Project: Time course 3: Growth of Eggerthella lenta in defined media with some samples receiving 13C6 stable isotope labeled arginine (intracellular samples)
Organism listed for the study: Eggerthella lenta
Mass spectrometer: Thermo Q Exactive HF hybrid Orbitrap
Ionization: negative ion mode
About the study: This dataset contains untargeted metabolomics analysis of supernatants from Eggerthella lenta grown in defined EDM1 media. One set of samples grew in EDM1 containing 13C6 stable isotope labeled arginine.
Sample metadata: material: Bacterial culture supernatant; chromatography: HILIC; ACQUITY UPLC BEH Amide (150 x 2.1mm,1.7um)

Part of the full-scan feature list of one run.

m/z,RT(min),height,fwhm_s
245.9029,3.59,7.8e3,11
105.9694,3.59,7.3e3,11
364.8624,3.59,6.9e3,5
225.0882,3.60,2.1e4,6
91.0002,3.60,2.0e4,5
115.8977,3.60,7.4e3,24
224.8271,3.64,2.2e4,75
212.0214,3.64,1.7e4,14
321.9039,3.64,1.5e4,35
164.0354,3.64,1.3e4,11
241.9703,3.64,1.2e4,12
221.8747,3.64,1.2e4,64
367.8585,3.64,1.2e4,24
136.0404,3.64,9.1e3,24
128.0091,3.64,8.8e3,51
339.2004,3.64,8.6e3,9
150.0019,3.64,8.2e3,19
370.8526,3.64,8.2e3,12
216.8720,3.64,8.2e3,6
145.9268,3.64,7.4e3,14
200.0931,3.64,7.3e3,7
134.8947,3.65,2.5e4,50
357.8807,3.65,1.1e4,73
206.1552,3.65,9.6e3,52
365.8494,3.65,8.9e3,39
242.1764,3.65,8.4e3,17
235.9087,3.65,8.2e3,6
171.8317,3.65,7.7e3,4
358.8266,3.65,7.2e3,10
171.9318,3.67,1.1e4,67
216.8183,3.67,7.5e3,18
185.9496,3.68,1.1e4,8
329.8102,3.68,8.4e3,6
315.8335,3.69,6.1e4,73
201.9062,3.69,1.1e4,42
147.9269,3.69,1.1e4,7
168.9895,3.69,9.0e3,7
222.8300,3.70,2.5e4,32
119.0170,3.70,9.7e3,54
263.8897,3.72,2.3e4,42
187.9100,3.72,1.5e4,12
215.0100,3.72,9.3e3,24
101.9519,3.72,8.2e3,15
355.8210,3.72,7.5e3,6
142.9442,3.72,7.4e3,10
143.0350,3.72,7.1e3,8
143.9519,3.72,7.0e3,5
91.0201,3.73,5.5e4,12
284.8383,3.73,3.1e4,74
214.9396,3.73,2.3e4,14
91.0003,3.73,1.8e4,6
165.8946,3.73,1.3e4,58
110.0248,3.73,1.2e4,26
128.0619,3.73,1.0e4,42
122.9756,3.73,9.7e3,34
146.9322,3.73,7.8e3,7
125.0356,3.73,7.8e3,6
197.8080,3.74,6.0e4,73
233.9358,3.74,4.5e4,11
99.0089,3.74,4.0e4,11
206.9155,3.74,3.8e4,9
221.9029,3.74,2.6e4,111
297.8694,3.74,2.1e4,34
241.8846,3.74,1.7e4,11
379.8655,3.74,1.6e4,12
229.9011,3.74,1.5e4,23
296.9301,3.74,1.1e4,11
298.9307,3.74,1.1e4,7
199.9421,3.74,1.0e4,6
269.9116,3.74,1.0e4,7
212.9795,3.74,9.1e3,25
172.9542,3.74,8.6e3,7
112.0404,3.74,7.6e3,12
127.0149,3.74,7.5e3,11
216.9442,3.75,6.6e4,9
214.8199,3.75,1.7e4,7
257.9477,3.75,1.5e4,8
284.9318,3.75,1.1e4,9
301.9223,3.75,8.3e3,8
73.0295,3.77,4.7e4,10
201.9971,3.77,3.1e4,10
91.0003,3.77,2.0e4,11
185.0069,3.77,1.5e4,9
226.8242,3.77,9.9e3,9
243.8813,3.77,8.6e3,7
335.8624,3.77,7.1e3,11
165.0225,3.78,4.2e4,39
279.8576,3.78,1.8e4,10
118.9266,3.78,1.3e4,12
277.8611,3.78,1.3e4,7
161.0263,3.78,1.0e4,4
263.8530,3.78,8.3e3,10
102.9326,3.78,8.0e3,19
291.1605,3.78,7.0e3,4
241.8279,3.80,9.3e3,6
299.8664,3.82,2.0e4,45
91.0073,3.82,2.0e4,14
357.8271,3.82,9.3e3,5
294.8308,3.82,8.6e3,14
216.8710,3.82,8.1e3,8
